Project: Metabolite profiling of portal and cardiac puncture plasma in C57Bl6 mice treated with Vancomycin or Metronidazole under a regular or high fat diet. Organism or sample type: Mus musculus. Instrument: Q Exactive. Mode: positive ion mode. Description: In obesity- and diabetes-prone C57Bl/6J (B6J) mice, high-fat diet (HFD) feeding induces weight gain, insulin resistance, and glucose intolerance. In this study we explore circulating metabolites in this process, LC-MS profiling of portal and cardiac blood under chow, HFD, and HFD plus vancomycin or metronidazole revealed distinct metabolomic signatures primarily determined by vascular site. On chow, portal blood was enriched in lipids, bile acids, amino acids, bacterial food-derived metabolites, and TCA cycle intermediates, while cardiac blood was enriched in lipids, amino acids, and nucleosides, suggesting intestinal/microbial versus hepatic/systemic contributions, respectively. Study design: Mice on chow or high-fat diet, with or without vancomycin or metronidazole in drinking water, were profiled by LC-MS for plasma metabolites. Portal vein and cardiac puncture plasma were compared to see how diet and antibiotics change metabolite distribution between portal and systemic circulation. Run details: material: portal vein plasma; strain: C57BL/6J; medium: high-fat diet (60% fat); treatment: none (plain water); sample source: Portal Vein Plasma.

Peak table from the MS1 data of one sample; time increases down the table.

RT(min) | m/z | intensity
4.33 | 342.042 | 5.2e5
4.35 | 173.066 | 1.6e6
4.35 | 444.054 | 9.4e5
4.35 | 177.043 | 5.2e5
4.36 | 463.340 | 5.4e5
4.36 | 210.061 | 4.2e5
4.36 | 550.904 | 1.8e5
4.37 | 176.054 | 9.6e5
4.37 | 158.044 | 6.1e5
4.37 | 179.040 | 5.1e5
4.37 | 118.086 | 3.2e5
4.37 | 521.883 | 2.4e5
4.37 | 127.111 | 2.4e5
4.38 | 170.038 | 4.6e5
4.39 | 173.066 | 2.4e6
4.39 | 492.361 | 5.4e5
4.39 | 521.382 | 3.7e5
4.40 | 222.147 | 2.6e5
4.40 | 550.403 | 2.4e5
4.40 | 130.060 | 8.8e5
4.40 | 434.319 | 3.7e5
4.40 | 553.056 | 1.7e5
4.41 | 173.066 | 2.6e6
4.41 | 338.048 | 1.6e6
4.41 | 153.040 | 9.9e5
4.41 | 253.163 | 6.3e5
4.41 | 463.842 | 2.7e5
4.41 | 301.072 | 2.0e5
4.41 | 285.081 | 5.0e5
4.41 | 102.066 | 3.5e5
4.41 | 270.189 | 3.0e5
4.41 | 712.062 | 2.0e5
4.42 | 302.069 | 8.1e5
4.42 | 74.096 | 2.4e6
4.43 | 311.204 | 2.0e5
4.44 | 328.230 | 4.1e5
4.45 | 262.036 | 1.8e5
4.47 | 121.071 | 1.4e6
4.47 | 274.120 | 3.4e5
4.47 | 102.066 | 1.4e6
4.48 | 474.203 | 3.5e5
4.48 | 74.096 | 2.4e6
4.49 | 386.272 | 2.9e5
4.49 | 93.036 | 1.9e6
4.50 | 601.436 | 1.7e5
4.51 | 130.158 | 1.7e6
4.52 | 572.415 | 2.5e5
4.53 | 302.069 | 8.8e5
4.53 | 543.897 | 2.5e5
4.54 | 139.049 | 2.2e6
4.54 | 550.626 | 2.5e5
4.55 | 188.091 | 2.6e5
4.55 | 543.395 | 4.0e5
4.55 | 301.072 | 2.2e5
4.56 | 514.374 | 5.1e5
4.56 | 144.981 | 3.7e5
4.56 | 456.834 | 2.3e5
4.57 | 485.353 | 5.3e5
4.57 | 85.028 | 4.9e5
4.57 | 130.049 | 1.4e6
4.58 | 456.332 | 4.3e5
4.59 | 146.980 | 2.3e5
4.59 | 427.311 | 2.3e5
4.59 | 134.044 | 2.6e5
4.59 | 130.049 | 1.3e6
4.60 | 158.026 | 1.1e6
4.60 | 83.060 | 7.8e5
4.60 | 130.158 | 2.3e6
4.60 | 190.070 | 1.3e6
4.60 | 172.059 | 3.5e5
4.60 | 203.052 | 2.1e5
4.61 | 127.038 | 5.1e5
4.62 | 220.018 | 4.4e5
4.62 | 171.185 | 3.2e5
4.62 | 139.122 | 3.2e5
4.62 | 148.060 | 1.9e5
4.62 | 100.111 | 1.8e5
4.63 | 130.049 | 1.4e6
4.63 | 275.068 | 4.0e5
4.63 | 162.075 | 3.7e5
4.63 | 140.106 | 4.9e5
4.63 | 211.070 | 1.9e5
4.63 | 130.158 | 2.6e6
4.64 | 332.329 | 9.7e5
4.64 | 180.086 | 8.4e5
4.64 | 85.028 | 6.3e5
4.64 | 145.049 | 5.6e5
4.64 | 163.059 | 4.8e5
4.64 | 276.072 | 4.6e5
4.64 | 118.049 | 3.2e5
4.64 | 97.028 | 2.6e5
4.64 | 210.096 | 2.2e5
4.65 | 304.298 | 1.7e6
4.65 | 79.021 | 1.6e6
4.65 | 102.127 | 9.1e5
4.65 | 285.088 | 4.4e5
4.65 | 261.088 | 3.2e5
4.65 | 565.406 | 3.2e5
4.65 | 122.096 | 2.4e5
4.65 | 76.039 | 2.4e5
4.65 | 261.129 | 2.0e5
4.65 | 130.049 | 1.3e6
4.65 | 186.221 | 3.3e5
4.65 | 262.073 | 2.5e5
4.65 | 228.267 | 2.1e5
4.65 | 214.084 | 2.1e5
4.66 | 158.026 | 1.2e6
4.66 | 126.021 | 6.6e5
4.66 | 141.000 | 3.9e5
4.66 | 594.428 | 2.7e5
4.66 | 507.868 | 1.7e5
4.66 | 496.270 | 1.2e6
4.66 | 262.178 | 4.5e5
4.67 | 531.307 | 8.0e5
4.67 | 507.366 | 3.3e5
4.67 | 515.312 | 1.9e5
4.67 | 522.283 | 1.7e5
4.68 | 462.264 | 1.8e6
4.68 | 226.036 | 1.5e6
4.68 | 517.327 | 1.4e6
4.68 | 500.302 | 1.3e6
4.68 | 482.290 | 1.0e6
4.68 | 538.278 | 9.1e5
4.68 | 337.271 | 5.9e5
4.68 | 514.280 | 5.3e5
4.68 | 198.042 | 5.1e5
4.68 | 339.287 | 4.4e5
4.68 | 385.271 | 3.6e5
4.68 | 184.026 | 3.4e5
4.68 | 137.045 | 3.3e5
4.68 | 361.271 | 3.1e5
4.68 | 154.016 | 2.7e5
4.68 | 536.889 | 2.4e5
4.68 | 240.070 | 1.9e5
4.68 | 308.292 | 1.9e5
4.68 | 80.020 | 1.6e6
4.68 | 282.277 | 6.6e5
4.68 | 208.026 | 3.7e5
4.69 | 386.143 | 1.8e5
4.69 | 539.281 | 3.5e5
4.69 | 143.154 | 3.0e5
4.69 | 344.225 | 2.4e5
4.70 | 561.352 | 1.1e6
4.70 | 284.204 | 5.8e5
4.71 | 240.179 | 6.0e5
4.71 | 536.386 | 5.6e5
4.72 | 300.199 | 6.8e5
4.72 | 139.053 | 6.5e5
4.72 | 240.150 | 3.2e5
4.72 | 253.072 | 2.9e5
4.73 | 639.761 | 7.5e5
4.73 | 159.038 | 1.4e6
4.74 | 697.203 | 9.8e5
4.74 | 233.061 | 7.2e5
4.74 | 533.187 | 4.2e5
4.75 | 168.064 | 1.1e6
4.75 | 783.335 | 3.4e5
4.75 | 259.073 | 1.5e6
4.75 | 408.215 | 7.6e5
4.76 | 239.147 | 2.6e6
4.76 | 322.140 | 9.6e5
4.76 | 204.048 | 8.1e5
4.77 | 256.174 | 1.2e6
4.77 | 159.996 | 3.4e5
4.77 | 159.937 | 1.0e6
4.77 | 218.047 | 6.8e5
4.77 | 101.003 | 1.6e6
4.77 | 533.171 | 3.9e5
4.78 | 639.753 | 8.9e5
4.79 | 226.127 | 4.0e5
4.79 | 533.322 | 1.8e6
4.80 | 83.016 | 9.6e5
4.80 | 498.284 | 4.9e5
4.81 | 157.027 | 1.9e6
4.81 | 151.096 | 8.6e5
4.81 | 538.277 | 5.0e5
4.81 | 161.026 | 1.1e6
4.83 | 159.937 | 8.0e5
4.84 | 616.171 | 8.1e5
4.84 | 159.878 | 2.9e5
4.85 | 391.099 | 8.5e5
4.85 | 533.192 | 3.6e5
4.85 | 159.938 | 7.3e5
4.86 | 383.113 | 3.3e5
4.86 | 81.019 | 1.2e6
4.86 | 639.757 | 6.9e5
4.87 | 151.061 | 3.2e5
4.90 | 138.042 | 5.9e5
4.91 | 386.143 | 5.2e5
4.92 | 366.099 | 5.1e5
4.93 | 200.100 | 4.7e5
4.93 | 138.048 | 2.0e6
4.93 | 271.090 | 1.4e6
4.94 | 639.767 | 3.6e5
4.95 | 181.089 | 8.1e5
4.95 | 366.099 | 6.1e5
4.95 | 272.094 | 1.7e5
4.95 | 538.278 | 1.5e6
4.96 | 159.940 | 1.9e5
4.96 | 162.075 | 1.1e6
4.96 | 109.028 | 5.7e5
4.97 | 163.059 | 2.5e6
4.97 | 535.329 | 6.4e5
4.97 | 539.281 | 4.2e5
4.97 | 168.065 | 2.6e5
4.97 | 290.074 | 2.3e5
4.98 | 219.025 | 3.7e5
4.98 | 360.147 | 7.5e5
4.98 | 269.086 | 7.0e5
4.98 | 144.065 | 4.6e5
4.98 | 204.085 | 3.4e5
4.99 | 365.103 | 4.9e5
4.99 | 383.113 | 3.5e5
4.99 | 186.075 | 3.1e5
4.99 | 410.048 | 2.6e5
4.99 | 126.054 | 2.1e5
4.99 | 127.038 | 2.3e6
4.99 | 651.529 | 5.5e5
5.00 | 97.028 | 1.9e6
5.00 | 136.039 | 1.6e6
5.00 | 325.110 | 3.8e5
5.00 | 609.431 | 3.0e5
5.00 | 99.043 | 2.5e5
5.00 | 177.065 | 4.6e5
5.00 | 169.027 | 2.0e5
5.01 | 164.062 | 1.9e5
5.01 | 81.025 | 1.2e6
5.01 | 625.514 | 1.2e6
5.01 | 616.171 | 3.1e5
5.01 | 155.052 | 2.5e5
5.01 | 341.302 | 1.7e5
5.02 | 583.320 | 2.3e5
5.02 | 653.544 | 1.7e5
5.03 | 613.514 | 2.4e5
5.03 | 361.271 | 1.7e5
5.03 | 244.153 | 2.0e5
5.04 | 227.149 | 6.9e5
5.04 | 623.498 | 2.8e5
5.05 | 248.111 | 1.8e5
5.05 | 153.059 | 1.8e5
5.05 | 410.048 | 1.7e5
5.06 | 534.326 | 2.8e5
5.06 | 538.278 | 2.6e5
5.06 | 532.366 | 1.8e5
5.06 | 580.412 | 3.9e5
5.06 | 342.137 | 3.7e5
5.07 | 383.113 | 3.1e5
5.07 | 100.075 | 2.5e5
5.07 | 391.281 | 2.3e5
5.07 | 551.392 | 5.3e5
5.07 | 275.991 | 2.3e5
5.08 | 466.173 | 2.1e5
5.08 | 689.485 | 2.1e5
5.08 | 603.531 | 2.4e6
5.08 | 601.515 | 9.1e5
5.08 | 522.371 | 5.6e5
5.08 | 660.465 | 4.4e5
5.08 | 474.324 | 3.3e5
5.09 | 240.151 | 1.7e5
5.10 | 268.102 | 1.5e6
5.10 | 740.519 | 2.0e5
5.10 | 631.947 | 4.8e5
5.10 | 342.137 | 3.5e5
5.10 | 577.515 | 2.8e5
5.11 | 152.056 | 5.0e5
5.11 | 575.499 | 1.5e6
5.11 | 301.137 | 3.1e5
5.11 | 578.518 | 1.9e5
5.11 | 202.052 | 1.8e5
5.12 | 602.425 | 9.8e5
5.13 | 74.096 | 2.1e6
5.13 | 256.174 | 5.7e5
5.13 | 493.350 | 3.9e5
5.13 | 80.020 | 1.9e6
5.13 | 631.445 | 6.9e5
5.13 | 307.024 | 5.2e5
5.13 | 172.096 | 4.2e5
5.13 | 190.106 | 3.5e5
5.13 | 214.106 | 1.7e5
5.14 | 391.099 | 1.0e6
5.14 | 416.283 | 4.7e5
5.14 | 240.151 | 1.7e5
5.14 | 83.060 | 9.8e5
5.14 | 390.102 | 2.7e5
5.15 | 219.025 | 3.8e5
5.15 | 80.027 | 2.7e5
5.15 | 85.039 | 2.2e5
5.15 | 306.028 | 1.8e5
5.15 | 602.927 | 6.8e5
5.15 | 226.127 | 3.3e5
5.15 | 711.499 | 3.2e5
5.16 | 74.096 | 2.3e6
5.16 | 195.122 | 1.5e6
5.16 | 239.147 | 1.4e6
5.17 | 283.173 | 1.1e6
5.17 | 130.158 | 1.1e6
5.17 | 284.205 | 3.9e5
5.17 | 464.329 | 2.5e5
5.17 | 299.116 | 1.9e5
5.18 | 328.230 | 5.2e5
5.18 | 263.072 | 8.7e5
5.18 | 240.179 | 4.2e5
5.18 | 712.000 | 2.8e5
5.19 | 166.071 | 6.3e5
5.19 | 573.906 | 5.0e5
5.19 | 300.199 | 2.2e6
5.19 | 682.478 | 6.7e5
5.19 | 305.155 | 2.0e5
5.20 | 298.112 | 1.5e6
5.20 | 120.047 | 7.3e5
5.20 | 544.384 | 6.7e5
5.20 | 358.241 | 3.2e5
5.20 | 74.096 | 2.6e6
5.20 | 573.404 | 9.3e5
5.20 | 533.715 | 2.7e5
5.20 | 514.702 | 2.3e5
5.21 | 320.094 | 4.5e5
5.22 | 653.458 | 7.6e5
5.22 | 280.148 | 3.7e5
5.22 | 135.101 | 2.5e5
5.22 | 258.076 | 2.1e5
5.24 | 137.045 | 3.5e5
5.24 | 514.368 | 2.6e5
5.24 | 364.119 | 2.5e5
5.24 | 654.461 | 2.2e5
5.24 | 734.013 | 2.3e5
5.24 | 762.531 | 1.7e5
5.25 | 653.960 | 5.7e5
5.25 | 576.391 | 1.9e5
5.25 | 624.437 | 8.1e5
5.25 | 515.363 | 3.8e5
5.26 | 257.073 | 2.3e6
5.26 | 495.020 | 2.5e5
5.26 | 238.092 | 4.5e5
5.26 | 733.512 | 3.5e5
5.26 | 276.047 | 1.8e5
5.27 | 260.073 | 1.3e6
5.27 | 273.046 | 3.2e5
5.27 | 624.939 | 5.3e5
5.29 | 223.987 | 2.6e5
5.29 | 515.865 | 2.4e5
5.29 | 80.020 | 1.1e6
5.29 | 83.060 | 8.8e5
5.29 | 114.091 | 2.2e5
5.30 | 120.047 | 5.3e5
5.30 | 595.919 | 4.9e5
5.30 | 704.491 | 4.8e5
5.30 | 141.000 | 4.2e5
5.31 | 257.111 | 4.2e5
5.31 | 342.137 | 2.8e5
5.33 | 595.417 | 8.1e5
5.33 | 122.096 | 3.5e5
5.33 | 705.494 | 1.8e5
5.33 | 550.626 | 7.3e5
5.33 | 173.077 | 1.9e5
5.33 | 566.396 | 5.5e5
5.34 | 704.992 | 3.4e5
5.34 | 196.153 | 3.1e5
5.34 | 518.351 | 2.1e5
5.35 | 158.026 | 1.1e6
5.35 | 233.062 | 7.5e5
5.35 | 486.342 | 2.2e5
5.35 | 522.594 | 1.8e5
5.35 | 529.043 | 2.5e5
5.36 | 675.470 | 6.7e5
5.37 | 342.137 | 2.6e5
5.37 | 83.060 | 7.6e5
5.38 | 566.898 | 3.3e5
5.38 | 510.365 | 1.7e5
5.38 | 509.696 | 3.3e5
5.39 | 190.049 | 1.1e6
5.39 | 83.060 | 8.6e5
5.39 | 646.450 | 6.9e5
5.39 | 211.043 | 2.6e5
5.39 | 81.025 | 2.5e5
5.39 | 244.060 | 2.1e5
5.40 | 510.030 | 3.0e5
5.40 | 537.377 | 3.2e5
5.41 | 144.981 | 7.5e5
5.41 | 527.400 | 2.0e5
5.41 | 460.309 | 2.9e5
5.41 | 220.062 | 2.7e5
5.41 | 755.524 | 2.1e5
5.42 | 490.348 | 2.5e5
5.42 | 727.006 | 3.4e5
5.42 | 457.321 | 2.0e5
5.43 | 296.043 | 2.8e5
5.43 | 203.034 | 3.3e5
5.43 | 618.433 | 1.9e5
5.44 | 130.049 | 1.7e5
5.44 | 201.983 | 2.2e6
5.44 | 617.429 | 5.8e5
5.44 | 219.009 | 1.8e5
5.44 | 563.399 | 1.7e5
5.45 | 183.112 | 5.7e5
5.45 | 171.148 | 4.8e5
5.45 | 726.504 | 3.9e5
5.45 | 364.119 | 3.3e5
5.45 | 543.719 | 2.9e5
5.46 | 697.483 | 5.1e5
